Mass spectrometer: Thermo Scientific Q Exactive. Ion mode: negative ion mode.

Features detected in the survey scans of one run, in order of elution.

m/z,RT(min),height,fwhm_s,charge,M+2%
181.062,16.12,3.5e5,2,-,-
111.056,16.12,2.3e5,2,-,-
97.041,16.12,2.2e5,2,-,-
123.056,16.12,2.0e5,2,-,-
346.260,16.12,1.8e5,4,-,-
235.181,16.12,1.7e5,2,-,-
97.000,16.12,1.4e5,8,-,-
82.041,16.12,1.2e5,2,-,-
105.955,16.12,1.2e5,5,-,-
234.098,16.12,9.9e4,2,-,-
157.062,16.12,8.0e4,3,-,-
220.083,16.12,7.1e4,2,-,-
232.082,16.12,7.1e4,2,-,-
104.035,16.12,6.1e4,8,-,-
192.088,16.12,5.9e4,2,-,-
155.063,16.12,5.4e4,17,-,-
141.071,16.12,5.0e4,27,-,-
126.905,16.13,2.1e5,5,-,-
96.960,16.14,4.5e5,9,-,-
122.025,16.17,9.3e4,2,-,-
126.905,16.18,2.2e5,2,-,-
119.076,16.19,3.3e5,2,-,-
118.993,16.20,4.6e5,5,-,-
274.872,16.22,2.0e5,44,-,-
358.887,16.23,5.2e4,113,-,-
94.030,16.24,3.6e5,2,-,-
111.056,16.24,2.5e5,3,-,-
123.056,16.24,2.3e5,2,-,-
181.062,16.24,1.9e5,4,-,-
135.045,16.24,1.7e5,18,-,-
235.181,16.24,1.6e5,2,-,-
108.046,16.24,1.5e5,2,-,-
92.011,16.24,1.4e5,2,-,-
224.165,16.24,9.2e4,5,-,-
138.067,16.24,9.0e4,4,-,-
132.057,16.24,6.5e4,4,-,-
184.098,16.24,4.8e4,4,-,-
96.960,16.25,4.5e5,4,-,-
346.260,16.25,1.2e5,3,-,-
352.213,16.25,5.6e4,3,-,-
105.955,16.26,1.1e5,8,-,-
272.924,16.26,8.7e4,58,-,-
198.983,16.26,8.1e4,134,-,-
126.905,16.27,2.4e5,6,-,-
146.063,16.28,4.4e5,5,-,-
145.067,16.28,1.0e5,5,-,-
154.939,16.28,5.4e4,11,-,-
96.960,16.30,4.5e5,3,-,-
118.994,16.32,3.6e5,8,-,-
346.260,16.33,1.2e5,3,-,-
126.905,16.34,2.4e5,4,-,-
117.075,16.35,1.4e5,4,-,-
96.960,16.36,4.4e5,2,-,-
97.000,16.36,1.3e5,8,-,-
141.071,16.36,5.1e4,20,-,-
119.076,16.38,2.4e5,4,-,-
118.993,16.39,3.9e5,5,-,-
126.905,16.39,2.4e5,6,-,-
96.939,16.39,1.2e5,3,-,-
154.940,16.39,5.7e4,8,-,-
105.955,16.41,1.0e5,4,-,-
105.955,16.45,1.1e5,4,-,-
109.041,16.47,4.7e5,2,-,-
123.056,16.47,3.8e5,2,-,-
111.056,16.47,3.7e5,2,-,-
135.045,16.47,3.2e5,2,-,-
108.046,16.47,2.6e5,2,-,-
165.078,16.47,2.5e5,4,-,-
235.181,16.47,2.4e5,2,-,-
181.062,16.47,2.0e5,2,-,-
145.067,16.47,2.0e5,2,-,-
138.067,16.47,1.9e5,2,-,-
136.040,16.47,1.6e5,2,-,-
97.041,16.47,1.5e5,2,-,-
346.260,16.47,1.5e5,2,-,-
144.045,16.47,1.4e5,2,-,-
224.165,16.47,1.4e5,2,-,-
269.212,16.47,1.3e5,6,-,-
122.025,16.47,1.3e5,22,-,-
125.072,16.47,1.2e5,5,-,-
208.082,16.47,1.2e5,5,-,-
234.098,16.47,1.2e5,2,-,-
132.057,16.47,1.1e5,3,-,-
173.118,16.47,1.0e5,2,-,-
114.056,16.47,9.5e4,3,-,-
141.067,16.47,8.6e4,2,-,-
213.149,16.47,8.6e4,3,-,-
165.067,16.47,8.5e4,2,-,-
139.051,16.47,8.1e4,9,-,-
150.056,16.47,8.1e4,3,-,-
220.082,16.47,7.6e4,3,-,-
118.051,16.47,7.2e4,2,-,-
110.025,16.47,7.2e4,8,-,-
138.056,16.47,7.1e4,4,-,-
151.051,16.47,6.6e4,2,-,-
352.213,16.47,5.8e4,4,-,-
227.165,16.47,5.8e4,7,-,-
184.098,16.47,5.2e4,2,-,-
215.051,16.47,5.1e4,8,-,-
153.067,16.47,4.7e4,8,-,-
100.040,16.47,4.7e4,5,-,-
118.993,16.49,2.4e5,4,-,-
131.091,16.52,2.3e5,4,-,-
164.072,16.52,1.0e5,4,-,-
188.073,16.52,6.1e4,4,-,-
96.960,16.53,4.6e5,8,-,-
118.993,16.54,4.3e5,3,-,-
154.940,16.54,4.8e4,4,-,-
200.943,16.55,7.0e4,149,-,-
106.041,16.56,3.7e5,2,-,-
97.000,16.57,1.2e5,4,-,-
105.955,16.57,1.0e5,10,-,-
126.905,16.58,2.5e5,7,-,-
118.992,16.58,1.4e5,4,-,-
126.905,16.61,2.5e5,4,-,-
96.939,16.61,1.2e5,10,-,-
140.963,16.61,4.8e4,8,-,-
118.993,16.62,4.3e5,4,-,-
154.940,16.62,5.5e4,8,-,-
122.025,16.66,1.2e5,7,-,-
119.077,16.67,4.9e5,5,-,-
123.056,16.67,2.1e5,2,-,-
135.045,16.67,2.0e5,8,-,-
111.057,16.67,1.8e5,4,-,-
108.046,16.67,1.4e5,2,-,-
235.181,16.67,1.1e5,2,-,-
224.165,16.67,8.5e4,2,-,-
138.067,16.67,7.3e4,2,-,-
188.073,16.67,5.9e4,5,-,-
96.960,16.68,4.8e5,5,-,-
118.992,16.68,6.7e4,3,-,-
119.077,16.71,4.5e5,4,-,-
105.955,16.71,1.3e5,87,-,-
122.025,16.71,8.8e4,3,-,-
122.025,16.74,8.2e4,6,-,-
119.050,16.75,4.8e4,19,-,-
118.993,16.77,3.7e5,4,-,-
96.939,16.77,1.1e5,4,-,-
154.940,16.77,5.5e4,7,-,-
140.964,16.77,4.8e4,7,-,-
175.946,16.81,6.3e4,117,-,-
348.912,16.83,7.8e4,98,-,-
126.905,16.84,2.8e5,5,-,-
135.045,16.84,1.1e5,23,-,-
96.939,16.84,1.0e5,14,-,-
235.181,16.85,1.3e5,2,-,-
111.056,16.85,1.3e5,2,-,-
191.056,16.85,1.3e5,5,-,-
97.041,16.85,1.3e5,2,-,-
181.062,16.85,1.1e5,4,-,-
234.098,16.85,1.0e5,3,-,-
346.260,16.85,8.7e4,3,-,-
220.082,16.85,8.1e4,2,-,-
138.067,16.85,5.3e4,5,-,-
119.076,16.88,4.2e5,10,-,-
118.993,16.88,3.8e5,4,-,-
122.025,16.88,9.8e4,6,-,-
96.960,16.89,4.7e5,7,-,-
119.077,16.90,3.7e5,4,-,-
270.935,16.90,6.5e4,90,-,-
126.905,16.91,2.8e5,4,-,-
96.960,16.93,4.9e5,6,-,-
118.993,16.94,4.8e5,5,-,-
154.940,16.97,4.9e4,8,-,-
111.056,16.99,2.0e5,2,-,-
145.067,16.99,1.6e5,5,-,-
97.041,16.99,1.5e5,2,-,-
235.181,16.99,1.5e5,3,-,-
346.260,16.99,1.2e5,3,-,-
122.025,16.99,1.1e5,10,-,-
220.082,16.99,9.7e4,2,-,-
234.098,16.99,9.5e4,4,-,-
138.067,16.99,8.5e4,2,-,-
146.046,16.99,7.4e4,114,-,-
139.051,16.99,7.2e4,6,-,-
141.067,16.99,6.9e4,2,-,-
165.067,16.99,6.0e4,3,-,-
160.061,16.99,4.7e4,3,-,-
97.000,17.00,1.1e5,5,-,-
141.071,17.00,4.6e4,14,-,-
126.905,17.01,2.8e5,4,-,-
119.076,17.03,7.8e4,4,-,-
97.001,17.04,9.1e4,8,-,-
155.064,17.04,4.6e4,6,-,-
118.993,17.06,3.6e5,2,-,-
96.960,17.08,4.7e5,13,-,-
120.041,17.08,4.8e4,6,-,-
126.905,17.09,2.8e5,5,-,-
312.891,17.09,6.0e4,68,-,-
119.076,17.10,2.5e5,5,-,-
96.939,17.10,1.1e5,15,-,-
234.914,17.12,1.4e5,114,-,-
119.077,17.13,3.9e5,7,-,-
126.905,17.13,2.8e5,4,-,-
97.000,17.13,1.0e5,4,-,-
118.993,17.14,3.8e5,4,-,-
118.993,17.16,4.6e5,3,-,-
145.067,17.16,1.3e5,5,-,-
122.025,17.16,8.8e4,6,-,-
123.035,17.16,8.4e4,3,-,-
